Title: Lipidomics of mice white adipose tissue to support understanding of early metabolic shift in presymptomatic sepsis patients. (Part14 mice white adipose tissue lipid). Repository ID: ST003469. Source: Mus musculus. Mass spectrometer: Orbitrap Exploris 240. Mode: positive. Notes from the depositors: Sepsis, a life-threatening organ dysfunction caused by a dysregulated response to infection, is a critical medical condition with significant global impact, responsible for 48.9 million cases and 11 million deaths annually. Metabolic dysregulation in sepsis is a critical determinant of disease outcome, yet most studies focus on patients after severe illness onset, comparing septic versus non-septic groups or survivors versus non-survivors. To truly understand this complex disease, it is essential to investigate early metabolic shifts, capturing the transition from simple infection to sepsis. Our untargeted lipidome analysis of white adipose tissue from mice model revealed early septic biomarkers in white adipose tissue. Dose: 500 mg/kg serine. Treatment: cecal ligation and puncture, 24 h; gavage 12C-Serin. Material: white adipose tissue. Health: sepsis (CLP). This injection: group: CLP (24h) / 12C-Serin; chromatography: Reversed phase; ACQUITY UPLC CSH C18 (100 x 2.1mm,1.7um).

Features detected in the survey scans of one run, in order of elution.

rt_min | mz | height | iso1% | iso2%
8.24 | 807.572 | 2.4e5 | - | -
8.24 | 630.193 | 2.4e5 | - | -
8.24 | 879.156 | 2.2e5 | - | -
8.25 | 912.291 | 2.3e6 | 40 | 17
8.25 | 775.595 | 1.5e6 | 49 | 13
8.25 | 745.152 | 6.2e5 | - | -
8.25 | 746.154 | 5.7e5 | - | -
8.25 | 879.242 | 5.2e5 | - | -
8.26 | 876.159 | 1.2e6 | - | -
8.26 | 837.565 | 3.3e5 | - | -
8.27 | 1224.198 | 2.9e5 | - | -
8.27 | 893.257 | 2.7e5 | - | -
8.28 | 806.567 | 3.9e5 | - | -
8.28 | 787.595 | 3.6e5 | - | -
8.28 | 753.544 | 3.2e5 | - | -
8.28 | 1194.166 | 3.1e5 | 59 | -
8.28 | 1192.169 | 2.5e5 | - | -
8.30 | 1164.137 | 8.5e5 | - | -
8.30 | 818.605 | 5.9e5 | 51 | -
8.31 | 1165.137 | 1.0e6 | 98 | 66
8.31 | 1220.200 | 6.0e5 | 90 | 107
8.32 | 649.477 | 5.5e5 | 52 | -
8.32 | 830.567 | 4.6e5 | 50 | -
8.32 | 738.505 | 4.1e5 | 50 | -
8.33 | 746.570 | 1.2e6 | 42 | -
8.33 | 742.196 | 1.0e6 | - | -
8.33 | 743.195 | 7.7e5 | 40 | 18
8.33 | 788.557 | 2.3e5 | - | -
8.34 | 1104.170 | 6.7e5 | 89 | 96
8.34 | 1193.168 | 2.3e5 | - | -
8.35 | 741.195 | 1.2e6 | - | -
8.35 | 389.397 | 3.2e5 | - | -
8.35 | 1161.233 | 2.5e5 | 85 | 64
8.35 | 986.222 | 2.5e5 | 99 | -
8.35 | 769.585 | 2.4e5 | - | -
8.36 | 818.278 | 6.6e5 | 77 | 55
8.36 | 797.162 | 2.3e5 | 70 | 63
8.36 | 781.189 | 2.1e5 | 80 | 69
8.38 | 804.265 | 1.6e6 | 73 | 53
8.38 | 728.266 | 3.3e5 | 66 | -
